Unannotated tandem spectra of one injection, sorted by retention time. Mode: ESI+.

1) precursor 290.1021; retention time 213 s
123.0440: 4 / 137.0592: 9 / 139.0383: 6 / 163.0750: 4 / 165.1271: 7 /
203.1067: 6 / 227.0567: 6 / 229.0725: 8 / 242.0445: 3 / 244.0600: 6 /
246.0759: 5 / 257.0677: 100 / 258.0710: 15 / 260.0545: 7 / 275.0780: 13 /
290.1017: 87

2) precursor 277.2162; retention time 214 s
55.0550: 28 / 67.0548: 61 / 69.0704: 33 / 71.0860: 27 / 79.0546: 56 /
81.0702: 74 / 83.0860: 26 / 93.0702: 100 / 95.0858: 57 / 105.0700: 29 /
107.0857: 70 / 109.1013: 39 / 119.0855: 32 / 121.1013: 57 / 133.1010: 27 /
135.1167: 65 / 147.1165: 26 / 149.1322: 31 / 151.1112: 20 / 161.1321: 20 /
163.1114: 20 / 277.2154: 67

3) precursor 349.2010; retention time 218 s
95.0858: 18 / 107.0858: 20 / 114.0915: 10 / 115.0393: 9 / 119.0856: 8 /
121.1014: 16 / 123.0806: 10 / 135.0804: 100 / 137.0961: 9 / 149.0959: 38 /
163.0747: 8 / 173.1322: 8 / 177.0906: 13 / 189.1639: 8 / 199.1476: 7 /
201.1270: 14 / 217.1592: 8 / 247.1315: 8 / 255.1745: 8 / 285.1847: 11 /
313.1797: 22 / 331.1900: 22

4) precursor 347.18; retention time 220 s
114.0913: 7 / 163.0750: 5 / 185.0956: 4 / 199.1116: 20 / 200.1158: 4 /
213.1268: 4 / 214.1353: 9 / 227.1065: 3 / 241.1582: 100 / 242.1299: 5 /
242.1625: 18 / 299.1642: 4 / 314.1867: 38 / 315.1899: 6

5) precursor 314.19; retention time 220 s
157.1011: 7 / 171.1165: 10 / 185.0958: 19 / 185.1318: 7 / 187.1114: 5 /
197.1319: 5 / 199.1115: 63 / 200.1154: 7 / 209.1320: 6 / 211.1111: 6 /
213.1269: 16 / 214.1348: 17 / 225.1266: 5 / 227.1064: 8 / 227.1424: 13 /
241.1583: 100 / 242.1620: 18 / 251.1794: 6 / 255.1744: 6 / 269.1894: 5 /
297.1843: 17 / 314.1871: 5

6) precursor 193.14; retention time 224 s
72.0449: 4 / 100.0760: 8 / 119.0492: 100 / 120.0525: 17 / 193.1415: 13

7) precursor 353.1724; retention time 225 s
64.9863: 5 / 114.0916: 10 / 119.0858: 6 / 158.8644: 6 / 299.1431: 6 /
353.1718: 100

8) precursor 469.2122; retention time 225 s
114.0915: 3 / 176.0705: 3 / 188.0704: 7 / 210.0909: 3 / 228.1016: 100 /
229.1049: 11 / 238.0860: 6 / 242.1172: 22 / 243.1209: 3 / 252.1015: 7 /
413.1480: 3

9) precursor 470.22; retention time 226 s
114.0915: 10 / 176.0704: 4 / 186.0540: 2 / 188.0705: 8 / 210.0906: 3 /
228.1016: 100 / 229.1049: 28 / 230.1069: 2 / 238.0859: 5 / 239.0893: 2 /
242.1172: 22 / 243.1209: 6 / 252.1018: 7 / 253.1045: 2 / 413.1495: 2

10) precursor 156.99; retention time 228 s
53.9397: 3 / 72.9376: 2 / 74.9380: 16 / 78.9974: 16 / 92.9483: 5 /
97.0079: 28 / 106.9921: 100 / 110.0715: 3 / 113.9637: 3 / 115.9641: 60 /
125.0025: 97 / 126.9553: 5 / 133.9500: 3 / 133.9745: 9

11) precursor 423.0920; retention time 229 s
65.0936: 3 / 65.0972: 12 / 69.0704: 3 / 111.1434: 2 / 114.0915: 26 /
147.1165: 2 / 245.0441: 16 / 259.0601: 4 / 275.0536: 3 / 276.0609: 4 /
303.0498: 73 / 304.0569: 40 / 305.0614: 4 / 307.0810: 5 / 316.0197: 3 /
319.0801: 13 / 331.0444: 100 / 332.0473: 18 / 335.0749: 4 / 423.0946: 2

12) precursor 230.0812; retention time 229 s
109.1012: 1 / 185.1317: 1 / 206.9172: 1 / 212.0646: 1 / 215.0573: 11 /
216.0602: 1 / 230.0807: 100

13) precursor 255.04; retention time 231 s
72.0812: 2 / 237.0308: 6 / 240.0181: 70 / 241.0214: 7 / 255.0415: 100

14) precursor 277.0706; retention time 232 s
159.0439: 3 / 171.0441: 3 / 187.0388: 2 / 188.0465: 7 / 191.0339: 2 /
201.0182: 2 / 216.0415: 37 / 217.0455: 5 / 219.0285: 13 / 229.0131: 7 /
233.0443: 9 / 234.0479: 2 / 244.0363: 12 / 247.0234: 28 / 248.0269: 3 /
262.0469: 100 / 263.0501: 11 / 277.0703: 75

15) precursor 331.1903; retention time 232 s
69.0703: 9 / 93.0702: 12 / 107.0859: 14 / 109.1014: 17 / 121.0648: 13 /
121.1015: 15 / 125.0965: 16 / 133.1013: 9 / 135.0805: 18 / 135.1168: 8 /
145.1010: 10 / 147.0803: 11 / 163.0754: 100 / 163.1115: 15 / 177.0910: 23 /
189.0910: 10 / 203.1062: 10 / 272.0669: 8 / 285.8524: 15 / 295.1683: 9 /
313.1793: 13 / 331.1889: 8

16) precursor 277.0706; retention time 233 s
93.0703: 3 / 149.0233: 9 / 159.0440: 4 / 171.0438: 4 / 187.0388: 3 /
188.0467: 8 / 201.0180: 4 / 216.0416: 43 / 217.0451: 12 / 219.0287: 19 /
220.0322: 4 / 229.0131: 9 / 233.0446: 4 / 234.0483: 3 / 244.0366: 12 /
245.0405: 3 / 247.0235: 32 / 248.0270: 8 / 262.0470: 100 / 263.0503: 30 /
264.0522: 5 / 277.0704: 72

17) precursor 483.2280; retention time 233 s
176.0705: 4 / 188.0706: 8 / 242.1174: 100 / 243.1208: 12 / 252.1017: 17 /
253.1051: 2 / 427.1645: 4

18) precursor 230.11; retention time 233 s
158.0599: 3 / 159.0635: 8 / 174.0549: 14 / 175.0584: 20 / 176.0604: 3 /
183.0998: 3 / 186.0549: 14 / 186.0911: 4 / 187.0584: 51 / 187.0944: 19 /
188.0593: 8 / 188.0970: 3 / 201.1104: 12 / 202.1131: 2 / 211.0947: 33 /
212.0974: 6 / 214.0819: 4 / 230.1071: 100

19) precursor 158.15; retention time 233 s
55.9352: 44 / 57.0706: 13 / 63.0028: 3 / 72.9378: 7 / 73.9456: 4 /
76.9335: 5 / 78.9976: 18 / 88.9689: 9 / 89.9403: 5 / 90.9482: 9 /
97.0080: 14 / 102.0918: 57 / 106.9923: 100 / 107.9508: 9 / 114.9719: 9 /
117.9351: 10 / 117.9598: 17 / 125.0028: 51 / 128.9510: 62 / 135.9455: 29 /
146.9614: 10 / 153.9561: 5

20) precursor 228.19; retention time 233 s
158.0600: 16 / 174.0551: 42 / 175.0586: 4 / 182.0967: 4 / 186.0551: 100 /
186.0910: 32 / 187.0587: 10 / 187.0948: 4 / 200.1072: 23 / 210.0914: 55 /
211.0948: 7 / 213.0783: 8

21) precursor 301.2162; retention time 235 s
93.0719: 6 / 105.0719: 6 / 107.0876: 12 / 109.1033: 7 / 119.0875: 7 /
121.1032: 7 / 131.0873: 12 / 133.1031: 8 / 135.0805: 19 / 145.1012: 7 /
147.1168: 9 / 157.1012: 7 / 171.1164: 6 / 173.1323: 10 / 185.1324: 6 /
199.1120: 8 / 199.1479: 15 / 227.1429: 10 / 240.2318: 12 / 283.2054: 100 /
284.2090: 16 / 301.2156: 27

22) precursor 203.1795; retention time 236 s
55.0548: 4 / 67.0547: 6 / 69.0704: 10 / 81.0704: 23 / 84.9601: 25 /
93.0703: 16 / 95.0859: 58 / 105.0702: 28 / 107.0857: 34 / 109.1014: 44 /
119.0857: 57 / 121.1012: 20 / 123.1168: 7 / 133.1012: 37 / 147.1167: 58 /
148.1201: 6 / 161.1324: 23 / 162.9737: 6 / 175.1119: 6 / 175.1479: 19 /
180.9839: 6 / 203.1793: 100

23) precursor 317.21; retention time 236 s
95.0859: 64 / 105.0701: 100 / 107.0858: 50 / 109.1016: 58 / 119.0853: 78 /
121.0649: 91 / 131.0855: 74 / 133.1012: 52 / 135.0804: 69 / 143.0855: 51 /
145.1011: 100 / 147.0804: 70 / 149.0600: 80 / 157.1009: 65 / 159.1168: 70 /
169.1009: 54 / 171.1169: 69 / 175.1120: 56 / 197.1327: 55 / 281.1896: 57 /
299.1997: 67 / 317.2103: 87

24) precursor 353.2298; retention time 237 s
65.9338: 4 / 65.9390: 8 / 67.0430: 3 / 67.0549: 4 / 69.0707: 4 /
79.0222: 4 / 125.0054: 5 / 155.9753: 4 / 307.7986: 5 / 308.8997: 6 /
335.1783: 8 / 353.2289: 100

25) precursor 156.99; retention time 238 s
53.9397: 3 / 57.0705: 2 / 72.9376: 3 / 74.9380: 19 / 78.9975: 18 /
92.9484: 5 / 95.0495: 3 / 97.0079: 28 / 102.0916: 8 / 106.9921: 99 /
110.0714: 3 / 113.9638: 3 / 115.9642: 67 / 125.0025: 100 / 126.9554: 5 /
130.0078: 2 / 133.9500: 3 / 133.9745: 11

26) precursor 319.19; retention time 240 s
81.0702: 3 / 95.0858: 6 / 107.0859: 3 / 121.1012: 14 / 133.1013: 3 /
135.0804: 3 / 139.1118: 3 / 145.1011: 3 / 149.0598: 4 / 150.0632: 4 /
165.0545: 100 / 166.0578: 7 / 181.0860: 3 / 191.0705: 4 / 207.1017: 5 /
215.1061: 10 / 229.1223: 4 / 251.1429: 4 / 283.1689: 5 / 283.2057: 3 /
301.1793: 3 / 319.1888: 26

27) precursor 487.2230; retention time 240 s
57.0704: 3 / 81.0703: 2 / 95.0859: 4 / 114.0911: 5 / 145.1012: 3 /
155.1234: 2 / 163.1478: 2 / 187.1476: 3 / 188.0704: 11 / 210.0904: 8 /
218.9922: 2 / 228.0788: 3 / 228.1014: 100 / 229.1050: 10 / 238.0858: 4 /
242.1172: 69 / 243.1207: 14 / 252.1020: 5 / 266.1178: 5 / 413.1471: 3 /
429.7167: 2 / 430.6874: 2

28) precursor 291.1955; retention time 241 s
55.0549: 32 / 67.0549: 44 / 79.0546: 46 / 81.0704: 85 / 83.0860: 32 /
91.0545: 32 / 93.0702: 52 / 95.0858: 44 / 97.1015: 33 / 105.0700: 48 /
107.0856: 50 / 109.0648: 54 / 117.0702: 39 / 119.0856: 83 / 131.0856: 48 /
135.0804: 100 / 139.0388: 33 / 145.1011: 57 / 147.0805: 48 / 157.1012: 32 /
159.1166: 32 / 273.1847: 34

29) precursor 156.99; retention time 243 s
53.9397: 3 / 72.9377: 3 / 74.9380: 18 / 78.9975: 17 / 92.9484: 6 /
97.0079: 26 / 102.0916: 4 / 106.9921: 100 / 110.0714: 4 / 113.9637: 2 /
115.9641: 59 / 125.0025: 95 / 126.9554: 5 / 133.9501: 3 / 133.9745: 10

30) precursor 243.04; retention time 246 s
65.0493: 5 / 84.9600: 4 / 115.9642: 5 / 116.9719: 4 / 137.0595: 14 /
162.0670: 8 / 197.0362: 31 / 197.0959: 6 / 198.0391: 4 / 209.8834: 4 /
210.8835: 8 / 215.0467: 20 / 216.0494: 3 / 225.0310: 100 / 226.0346: 9 /
233.8995: 4 / 238.8773: 5 / 243.0414: 54

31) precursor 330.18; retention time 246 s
199.1116: 23 / 200.1161: 9 / 211.1115: 5 / 224.1191: 14 / 225.1240: 6 /
227.1068: 4 / 240.1132: 6 / 241.1217: 11 / 242.1255: 4 / 251.1424: 7 /
265.1583: 9 / 269.1531: 10 / 279.1372: 5 / 283.1690: 14 / 284.1721: 6 /
293.1530: 12 / 294.1567: 6 / 300.0862: 100 / 301.0896: 15 / 311.1637: 7 /
315.1096: 13 / 330.1774: 4

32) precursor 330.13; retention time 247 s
199.1117: 11 / 200.1172: 3 / 211.1114: 3 / 224.1193: 6 / 225.1243: 2 /
240.1136: 2 / 241.1217: 6 / 251.1423: 2 / 265.1583: 5 / 269.1533: 4 /
283.1691: 7 / 284.1728: 2 / 293.1530: 6 / 294.1571: 2 / 300.0862: 100 /
301.0895: 15 / 311.1635: 3 / 315.1098: 14 / 316.1135: 2 / 330.1339: 11

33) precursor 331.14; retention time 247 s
300.0863: 100 / 301.0895: 39 / 302.0919: 4 / 315.1097: 11 / 316.1129: 5 /
331.1366: 5

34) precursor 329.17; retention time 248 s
199.1119: 4 / 224.1193: 3 / 241.1216: 2 / 265.1581: 2 / 269.1527: 2 /
283.1679: 3 / 293.1534: 3 / 300.0862: 100 / 315.1098: 13 / 329.1749: 3

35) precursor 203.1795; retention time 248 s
67.0547: 4 / 69.0704: 6 / 81.0703: 18 / 84.9601: 12 / 91.0546: 3 /
93.0703: 12 / 95.0859: 52 / 96.0891: 3 / 105.0701: 15 / 107.0858: 31 /
109.1014: 35 / 119.0856: 18 / 121.1013: 20 / 123.1168: 8 / 133.1012: 21 /
135.1167: 4 / 147.1167: 38 / 148.1202: 3 / 161.1323: 18 / 162.9730: 3 /
175.1480: 9 / 203.1793: 100

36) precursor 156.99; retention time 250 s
53.9398: 3 / 72.9377: 3 / 74.9380: 20 / 78.9975: 18 / 92.9485: 7 /
97.0079: 28 / 102.0917: 3 / 106.9922: 100 / 110.0715: 3 / 113.9638: 3 /
114.9669: 2 / 115.9642: 70 / 116.9609: 2 / 125.0026: 98 / 126.9554: 5 /
133.9501: 3 / 133.9745: 12

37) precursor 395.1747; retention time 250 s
57.0704: 4 / 98.0967: 100 / 99.1003: 4 / 114.0915: 5 / 182.1538: 17 /
311.1168: 49 / 312.1198: 8

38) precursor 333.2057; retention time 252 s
105.0699: 9 / 107.0855: 26 / 109.1012: 16 / 111.0442: 10 / 119.0858: 18 /
121.0648: 25 / 121.1012: 21 / 123.1168: 21 / 135.0803: 15 / 137.0960: 100 /
151.1117: 53 / 159.1164: 9 / 163.0751: 40 / 177.0905: 38 / 203.1431: 25 /
231.1378: 78 / 257.1895: 16 / 287.2012: 18 / 297.1839: 17 / 315.1955: 76 /
316.1970: 10 / 333.2046: 97

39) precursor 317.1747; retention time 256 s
69.0703: 10 / 95.0860: 12 / 97.0652: 13 / 107.0857: 15 / 109.1014: 37 /
127.0753: 12 / 133.1014: 11 / 135.0803: 19 / 137.0959: 17 / 151.1116: 33 /
159.0804: 40 / 165.0546: 100 / 165.0910: 10 / 171.1161: 15 / 173.1322: 10 /
179.1068: 20 / 191.1063: 12 / 197.1326: 10 / 199.1117: 25 / 205.0858: 22 /
215.1066: 11 / 317.1750: 36

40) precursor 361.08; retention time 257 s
286.0422: 6 / 289.0652: 3 / 300.0584: 8 / 301.0641: 6 / 302.0364: 5 /
313.0331: 2 / 314.0372: 16 / 315.0405: 7 / 316.0527: 5 / 317.0581: 3 /
327.0449: 4 / 328.0546: 7 / 329.0610: 58 / 330.0318: 18 / 330.0645: 20 /
331.0334: 9 / 331.0736: 2 / 344.0501: 15 / 345.0557: 100 / 346.0579: 47 /
347.0611: 5 / 361.0815: 39

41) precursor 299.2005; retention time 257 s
95.0860: 29 / 107.0859: 16 / 109.1014: 15 / 123.1170: 14 / 135.0806: 25 /
135.1168: 34 / 161.0961: 24 / 173.0963: 21 / 175.1118: 25 / 185.0961: 35 /
187.1117: 20 / 197.0961: 100 / 199.1115: 33 / 211.1118: 50 / 211.1474: 21 /
217.1223: 42 / 225.1274: 26 / 227.1428: 19 / 239.1428: 19 / 281.1897: 81 /
282.1929: 15 / 299.2002: 58

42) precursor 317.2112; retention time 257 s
81.0705: 32 / 93.0703: 35 / 95.0859: 63 / 107.0859: 71 / 109.1015: 87 /
119.0856: 54 / 121.1013: 40 / 133.1014: 46 / 135.0806: 62 / 135.1168: 100 /
137.0957: 32 / 149.0957: 50 / 159.0804: 40 / 159.1167: 36 / 161.0962: 31 /
165.0546: 70 / 175.1118: 60 / 177.0909: 73 / 187.1116: 34 / 197.1321: 39 /
211.1474: 31 / 253.1951: 36

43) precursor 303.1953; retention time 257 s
95.0857: 1 / 114.0915: 1 / 121.1013: 4 / 135.0804: 1 / 149.0597: 15 /
149.0958: 2 / 150.0630: 1 / 151.0390: 1 / 173.0961: 1 / 175.0756: 1 /
175.1119: 4 / 187.1116: 2 / 189.0910: 2 / 191.1060: 1 / 199.1117: 11 /
200.1155: 1 / 201.0904: 1 / 201.1267: 1 / 213.1274: 1 / 243.1737: 1 /
267.1740: 1 / 303.1952: 100

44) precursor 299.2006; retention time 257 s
69.0705: 23 / 95.0859: 35 / 107.0858: 37 / 109.1014: 30 / 133.1012: 23 /
135.0805: 49 / 135.1169: 55 / 161.0960: 32 / 173.0962: 27 / 175.1119: 32 /
185.0960: 39 / 187.1118: 26 / 197.0961: 100 / 198.0995: 31 / 199.1121: 37 /
211.1117: 57 / 211.1474: 37 / 217.1223: 70 / 225.1273: 26 / 281.1897: 74 /
282.1928: 37 / 299.2001: 56

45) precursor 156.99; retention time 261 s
53.9398: 3 / 72.9377: 2 / 74.9380: 21 / 78.9975: 18 / 92.9485: 7 /
97.0079: 27 / 102.0917: 2 / 106.9921: 99 / 110.0714: 3 / 113.9638: 3 /
114.9655: 2 / 115.9642: 76 / 125.0025: 100 / 126.9554: 4 / 133.9746: 12

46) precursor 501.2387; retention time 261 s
176.0706: 3 / 188.0703: 9 / 210.0914: 3 / 226.0856: 3 / 242.1172: 100 /
243.1209: 12 / 252.1013: 15 / 266.1165: 2 / 308.1636: 3 / 427.1656: 3

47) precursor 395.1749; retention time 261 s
85.0648: 2 / 96.0811: 3 / 98.0967: 100 / 99.1000: 5 / 114.0914: 4 /
182.1539: 16 / 311.1167: 52 / 312.1205: 6 / 395.1736: 3

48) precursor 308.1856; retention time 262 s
57.0705: 100 / 58.0739: 4 / 150.0550: 2 / 164.1066: 4 / 178.0504: 2 /
206.1173: 30 / 207.1207: 4 / 224.1278: 20 / 234.1123: 6 / 262.1796: 6 /
290.1745: 21 / 291.1791: 2

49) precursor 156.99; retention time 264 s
53.9397: 3 / 72.9377: 3 / 74.9380: 25 / 78.9975: 17 / 92.9484: 8 /
97.0079: 27 / 102.0916: 2 / 106.9921: 98 / 110.0714: 4 / 113.9638: 3 /
114.9662: 2 / 115.9642: 87 / 116.9608: 2 / 125.0025: 100 / 126.9554: 5 /
130.0079: 2 / 133.9745: 14

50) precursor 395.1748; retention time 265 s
57.0704: 4 / 96.0810: 3 / 98.0967: 100 / 99.0997: 5 / 114.0912: 5 /
182.1538: 16 / 311.1167: 55 / 312.1199: 8 / 395.1731: 3

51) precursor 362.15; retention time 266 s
121.1014: 5 / 176.0705: 7 / 188.0703: 18 / 214.0858: 2 / 216.1016: 8 /
228.1018: 7 / 236.0470: 2 / 266.1170: 45 / 267.1207: 7 / 308.1639: 100 /
309.1670: 20 / 326.1755: 4 / 344.1406: 16 / 345.1422: 4 / 362.1510: 59

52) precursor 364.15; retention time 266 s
121.1012: 3 / 176.0701: 7 / 188.0703: 22 / 189.0736: 2 / 202.0862: 3 /
216.1025: 10 / 228.1011: 7 / 238.0442: 2 / 266.1170: 45 / 267.1206: 20 /
308.1640: 100 / 309.1672: 50 / 310.1700: 8 / 326.1754: 2 / 345.1437: 6 /
346.1381: 19 / 364.1481: 66

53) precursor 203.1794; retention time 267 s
55.0551: 8 / 69.0705: 16 / 81.0704: 23 / 83.0858: 7 / 84.9600: 40 /
93.0701: 10 / 95.0858: 52 / 105.0701: 51 / 107.0857: 21 / 109.1013: 45 /
116.9519: 8 / 119.0856: 50 / 121.1013: 24 / 123.1169: 13 / 133.1012: 48 /
147.1167: 83 / 148.1195: 11 / 161.1322: 38 / 162.9734: 10 / 175.1478: 12 /
180.9841: 9 / 203.1792: 100

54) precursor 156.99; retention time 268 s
53.9398: 3 / 72.9376: 2 / 74.9380: 25 / 78.9975: 16 / 92.9484: 8 /
97.0079: 27 / 106.9921: 96 / 110.0714: 3 / 113.9639: 3 / 115.9642: 88 /
116.9610: 2 / 125.0025: 100 / 126.9554: 5 / 130.0078: 2 / 133.9500: 2 /
133.9746: 15

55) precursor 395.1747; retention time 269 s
98.0967: 100 / 99.1000: 3 / 114.0917: 3 / 182.1539: 13 / 311.1167: 52 /
312.1189: 8 / 395.1734: 3

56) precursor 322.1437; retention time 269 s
134.0599: 1 / 292.0963: 18 / 293.0994: 3 / 304.1325: 2 / 305.1364: 1 /
307.1201: 5 / 308.1231: 1 / 322.1433: 100

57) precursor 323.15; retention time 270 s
134.0601: 3 / 239.0571: 1 / 254.0812: 1 / 289.1097: 2 / 290.1172: 2 /
292.0963: 54 / 293.0996: 16 / 294.1017: 1 / 304.1328: 5 / 305.1368: 2 /
307.1198: 13 / 308.1237: 5 / 323.1466: 100

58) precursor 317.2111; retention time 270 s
93.0702: 14 / 95.0859: 12 / 107.0858: 26 / 119.0857: 13 / 121.0649: 29 /
121.1013: 16 / 133.1012: 12 / 135.0804: 100 / 136.0838: 16 / 145.1013: 11 /
147.1166: 12 / 149.0963: 12 / 159.1166: 14 / 171.1168: 19 / 175.1117: 13 /
187.1115: 13 / 199.1116: 32 / 201.1275: 12 / 253.1949: 16 / 281.1892: 13 /
299.2000: 23 / 317.2102: 12

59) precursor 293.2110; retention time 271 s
55.0549: 31 / 67.0548: 33 / 69.0705: 34 / 71.0861: 88 / 79.0547: 27 /
81.0703: 36 / 83.0860: 32 / 91.0546: 31 / 93.0703: 41 / 95.0494: 43 /
95.0859: 35 / 99.0808: 43 / 107.0495: 50 / 107.0858: 32 / 119.0856: 21 /
121.1014: 21 / 133.1014: 28 / 151.1116: 100 / 159.1166: 23 / 161.0960: 35 /
163.1115: 51 / 177.1275: 52

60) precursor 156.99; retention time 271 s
53.9398: 3 / 72.9377: 2 / 74.9381: 21 / 78.9975: 17 / 92.9485: 7 /
97.0079: 27 / 106.9922: 97 / 110.0716: 4 / 115.9642: 80 / 116.9611: 3 /
125.0026: 100 / 126.9555: 5 / 133.9502: 2 / 133.9746: 13

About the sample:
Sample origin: Euphorbiaceae
MS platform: Q-Exactive Plus
Preparation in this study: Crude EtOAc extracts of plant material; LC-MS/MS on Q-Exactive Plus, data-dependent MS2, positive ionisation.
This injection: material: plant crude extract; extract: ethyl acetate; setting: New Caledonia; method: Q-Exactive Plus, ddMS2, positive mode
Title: New Caledonian Euphorbiaceae part2
